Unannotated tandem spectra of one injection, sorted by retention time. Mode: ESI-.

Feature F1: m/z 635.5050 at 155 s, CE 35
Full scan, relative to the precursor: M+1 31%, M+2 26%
112.9848[6]
121.1497[4]
144.1884[4]
149.8264[4]
244.0236[4]
279.2321[7]
303.2314[100]
361.0637[5]

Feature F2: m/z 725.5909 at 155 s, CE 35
147.0855[1]
228.2537[2]
255.2329[2]
279.2335[100]
293.2130[5]
309.2074[1]
478.2695[2]
514.9117[2]
543.5192[1]

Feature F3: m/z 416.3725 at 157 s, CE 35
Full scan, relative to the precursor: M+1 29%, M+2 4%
76.8907[39]
123.1588[44]
125.9906[50]
132.0503[54]
186.9136[46]
280.1059[44]
297.7404[45]
370.2952[100]
372.3243[60]

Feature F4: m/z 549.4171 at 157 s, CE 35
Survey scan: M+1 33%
96.9594[5]
173.4092[2]
549.4172[100]

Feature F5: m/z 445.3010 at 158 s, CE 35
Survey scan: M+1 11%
68.9953[7]
112.9849[33]
127.1572[6]
153.0223[5]
162.0681[6]
177.0919[8]
223.0287[5]
255.2318[100]
270.8474[5]
279.2316[10]
288.0721[5]
295.2743[7]
297.2526[21]
339.2636[47]
399.3091[8]

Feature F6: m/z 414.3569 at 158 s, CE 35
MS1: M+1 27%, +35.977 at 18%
81.8804[15]
81.8889[15]
191.9054[19]
216.1708[16]
251.8247[18]
255.2319[66]
256.2352[100]

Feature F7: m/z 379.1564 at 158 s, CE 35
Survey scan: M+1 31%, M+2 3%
73.0545[1]
84.9380[5]
88.9020[1]
99.9250[24]
100.9329[14]
115.9199[6]
116.9277[55]
142.8412[1]
146.9602[5]
174.9549[23]
242.9420[4]
264.8951[1]
276.8890[1]
317.1562[3]
333.2627[2]
335.1666[5]
348.2011[1]
361.1462[4]
375.1243[2]
379.1563[100]

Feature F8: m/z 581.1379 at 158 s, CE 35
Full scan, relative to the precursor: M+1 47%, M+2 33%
74.9904[3]
91.0216[42]
93.0009[4]
149.0089[7]
165.0401[21]
171.1021[1]
223.0272[100]
239.0584[42]
241.0376[2]
279.2313[2]
297.0458[6]
313.0768[7]
315.0559[2]
327.2158[3]

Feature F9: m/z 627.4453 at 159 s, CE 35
111.0808[36]
125.0964[39]
224.2849[17]
225.0063[42]
255.2317[33]
295.2278[16]
299.0253[35]
357.0132[28]
358.9938[18]
373.0432[20]
389.2151[17]
437.6931[15]
450.9837[15]
536.3499[18]
540.9360[16]
627.4465[100]

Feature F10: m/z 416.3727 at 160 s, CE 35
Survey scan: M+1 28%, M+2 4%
79.0813[11]
84.0085[29]
132.9229[12]
179.0819[11]
370.2943[100]
409.0516[15]

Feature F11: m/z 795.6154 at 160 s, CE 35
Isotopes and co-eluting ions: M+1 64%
93.8784[1]
94.9994[1]
120.9692[2]
122.0133[2]
134.8666[2]
136.0521[3]
173.2232[2]
191.2234[2]
210.1013[2]
255.7958[3]
261.1933[2]
287.2514[2]
419.3506[100]
436.0820[3]
547.8295[3]

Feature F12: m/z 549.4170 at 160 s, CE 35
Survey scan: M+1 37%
96.9594[6]
97.9079[1]
97.9259[1]
108.0002[1]
122.0052[1]
129.8679[1]
162.8927[1]
183.2313[1]
227.9390[1]
420.3511[2]
521.4133[1]
549.4170[100]

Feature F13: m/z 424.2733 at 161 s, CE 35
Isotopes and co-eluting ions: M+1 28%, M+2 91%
76.5476[18]
77.4472[19]
77.9325[17]
87.2819[23]
113.7705[19]
116.8746[18]
130.1175[21]
147.2939[25]
147.3031[35]
147.3125[76]
147.3225[35]
147.3326[32]
147.3414[22]
147.3675[19]
173.4003[47]
173.4095[100]
266.6823[19]
351.4669[19]
386.5255[20]

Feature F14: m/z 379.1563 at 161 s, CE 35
64.0434[2]
84.9380[6]
99.9251[22]
100.9329[11]
115.9200[5]
116.9277[51]
146.9604[9]
174.9550[30]
204.8636[2]
241.7689[2]
242.9417[5]
281.3313[2]
290.8454[2]
333.2625[3]
361.1468[4]
375.1273[2]
379.1565[100]

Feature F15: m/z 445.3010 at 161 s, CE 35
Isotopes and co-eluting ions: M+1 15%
68.9952[27]
112.9849[100]
155.9142[10]
223.0270[20]
236.2083[10]
241.1902[10]
255.2316[37]
339.2637[27]

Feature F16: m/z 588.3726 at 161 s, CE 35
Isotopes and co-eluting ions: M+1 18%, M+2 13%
138.9496[44]
219.9939[39]
220.0934[40]
251.9978[45]
279.2325[79]
292.9686[42]
313.0800[55]
385.0316[40]
552.4612[100]

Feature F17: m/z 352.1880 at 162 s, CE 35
69.0071[19]
109.0347[20]
215.1952[21]
234.8451[21]
306.2502[100]

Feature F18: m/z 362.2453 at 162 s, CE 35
61.9878[32]
70.0782[13]
77.8086[15]
80.7770[13]
111.3356[13]
136.8358[12]
147.2847[18]
147.2924[22]
147.3034[30]
147.3130[62]
147.3225[29]
147.3326[20]
153.5400[14]
173.4040[100]

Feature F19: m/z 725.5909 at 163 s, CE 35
84.0505[12]
112.9860[12]
121.9719[15]
169.1850[12]
279.2334[100]
293.1716[12]
293.2126[13]
508.5552[12]
699.2712[12]

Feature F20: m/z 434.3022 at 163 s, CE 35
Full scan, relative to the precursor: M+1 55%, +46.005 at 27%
68.0543[100]
169.0528[86]
283.0302[90]
320.3919[99]

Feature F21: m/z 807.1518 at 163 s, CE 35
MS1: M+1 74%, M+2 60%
91.0214[12]
121.8676[5]
121.8723[4]
149.0086[31]
165.0398[79]
170.1713[5]
208.9751[7]
223.0271[100]
225.0063[88]
239.0581[31]
282.9939[18]
288.1038[8]
299.0248[64]
344.0567[8]
357.0120[29]
373.0431[26]
408.4805[6]
567.4036[7]
627.5158[24]
628.5208[75]
649.6739[8]
760.6166[48]
761.4160[11]
773.2537[7]

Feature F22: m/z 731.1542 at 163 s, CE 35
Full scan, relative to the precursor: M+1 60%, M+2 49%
91.0220[38]
130.8440[7]
149.0097[38]
165.0411[95]
204.2446[6]
223.0286[100]
239.0602[28]
297.0474[39]
313.0790[9]
345.6506[6]
371.0667[20]
462.2881[27]
463.2900[19]
552.3342[11]
553.3420[23]
594.3836[8]
595.3853[17]
684.4352[19]
685.4393[23]

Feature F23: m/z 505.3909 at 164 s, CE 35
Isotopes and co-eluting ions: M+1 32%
71.0129[2]
96.9594[10]
100.8536[1]
289.3144[1]
300.9076[1]
303.7192[2]
308.2769[1]
505.3911[100]

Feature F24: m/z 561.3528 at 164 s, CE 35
105.0665[52]
110.0388[50]
112.9850[100]
121.9938[59]
128.9682[47]
131.1198[49]
270.2841[48]
415.4891[50]
443.8185[49]

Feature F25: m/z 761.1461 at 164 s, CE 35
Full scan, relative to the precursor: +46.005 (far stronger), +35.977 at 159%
120.1025[54]
128.1136[58]
143.0592[62]
189.1589[59]
223.0271[100]
246.7722[63]
373.9819[62]
389.0163[77]

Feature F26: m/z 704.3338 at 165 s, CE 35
112.9857[100]
122.0072[39]
222.2005[39]
388.4324[33]
641.2909[35]

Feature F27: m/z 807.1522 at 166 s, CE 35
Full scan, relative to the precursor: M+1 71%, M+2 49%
91.0213[11]
93.0006[6]
149.0090[20]
165.0398[53]
223.0270[85]
225.0065[68]
239.0582[27]
242.2828[9]
282.9940[24]
299.0247[68]
357.0127[20]
373.0434[30]
375.0251[11]
472.2827[10]
479.7584[9]
594.4658[10]
627.5189[31]
628.5213[100]
641.6808[11]
685.9514[10]
760.6183[35]
761.4223[12]

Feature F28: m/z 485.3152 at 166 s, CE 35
77.0284[17]
89.0936[15]
116.0498[53]
117.8446[16]
121.8478[18]
231.2535[23]
273.1021[100]
293.7402[18]
304.1422[16]
450.9720[25]

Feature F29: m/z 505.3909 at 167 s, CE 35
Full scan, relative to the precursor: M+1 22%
96.9594[7]
101.9099[1]
133.0529[1]
359.0789[1]
397.2829[1]
505.3912[100]

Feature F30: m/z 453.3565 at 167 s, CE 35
102.9307[4]
112.9850[39]
180.9719[10]
248.8982[10]
248.9593[10]
266.9934[5]
280.0916[5]
281.2472[100]
316.8850[5]
395.3688[4]
449.3704[5]

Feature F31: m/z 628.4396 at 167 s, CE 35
83.8714[81]
93.9363[78]
117.0892[73]
122.0114[84]
172.9229[81]
199.0260[71]
199.8806[74]
242.0569[81]
258.8643[91]
493.2693[100]
531.2284[91]

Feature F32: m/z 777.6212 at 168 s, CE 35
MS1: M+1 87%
93.9131[2]
101.1401[3]
144.1230[4]
227.0747[4]
331.2625[100]
352.9723[4]
495.7289[5]
654.5534[6]
697.1050[5]
717.5171[7]
733.7265[5]

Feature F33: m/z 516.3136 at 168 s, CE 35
70.9591[7]
111.0630[6]
121.9758[8]
331.2629[100]
392.1677[7]
393.9847[7]
405.6742[8]

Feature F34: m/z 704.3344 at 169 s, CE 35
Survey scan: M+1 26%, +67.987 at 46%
112.9857[100]
119.1364[5]
121.9525[4]
180.9733[16]
270.8833[4]
367.6912[5]

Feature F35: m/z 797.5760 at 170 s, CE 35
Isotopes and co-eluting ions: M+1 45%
92.1069[4]
96.9594[7]
111.0809[13]
123.9027[5]
173.0807[7]
218.2759[6]
230.8131[6]
255.2318[20]
257.2930[7]
286.9688[8]
329.2318[18]
420.3681[8]
465.1665[7]
465.3022[56]
482.9376[8]
559.2170[7]
609.3910[7]
611.4228[7]
797.5735[100]

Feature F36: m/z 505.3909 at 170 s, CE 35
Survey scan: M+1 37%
90.9646[1]
96.9594[6]
357.1423[1]
391.2901[1]
459.3391[1]
505.3911[100]

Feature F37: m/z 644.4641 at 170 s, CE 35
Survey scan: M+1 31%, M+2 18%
132.0181[5]
155.1068[8]
171.1018[24]
171.8498[5]
209.1173[24]
234.8477[5]
263.1093[5]
275.9195[5]
279.2743[4]
327.2157[20]
383.1457[5]
508.3265[23]
550.1219[5]
598.3754[17]
608.4871[100]
626.1853[19]

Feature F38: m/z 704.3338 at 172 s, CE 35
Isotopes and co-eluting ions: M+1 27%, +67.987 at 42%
94.9034[6]
112.9858[100]
122.0200[6]
147.9749[6]
180.9726[13]
508.3411[8]
564.9614[6]
656.8331[6]

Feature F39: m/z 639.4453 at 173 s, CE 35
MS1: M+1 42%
111.0810[40]
125.0965[47]
134.1435[23]
155.8703[20]
171.1012[36]
226.2265[25]
239.7954[22]
255.2313[80]
277.1813[26]
311.2215[62]
327.2307[35]
334.0243[24]
401.2182[31]
447.3295[24]
485.3464[66]
499.3604[55]
532.6756[23]
639.4530[100]

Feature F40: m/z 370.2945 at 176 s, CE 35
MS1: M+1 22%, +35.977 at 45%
110.9907[32]
119.8677[30]
158.0606[38]
239.8489[42]
370.2952[100]

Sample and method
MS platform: Obitrap ID-X Tribrid
Method: HILIC, negative ESI, metabolomics
Run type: pooled QC
Sample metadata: material: Bone
Data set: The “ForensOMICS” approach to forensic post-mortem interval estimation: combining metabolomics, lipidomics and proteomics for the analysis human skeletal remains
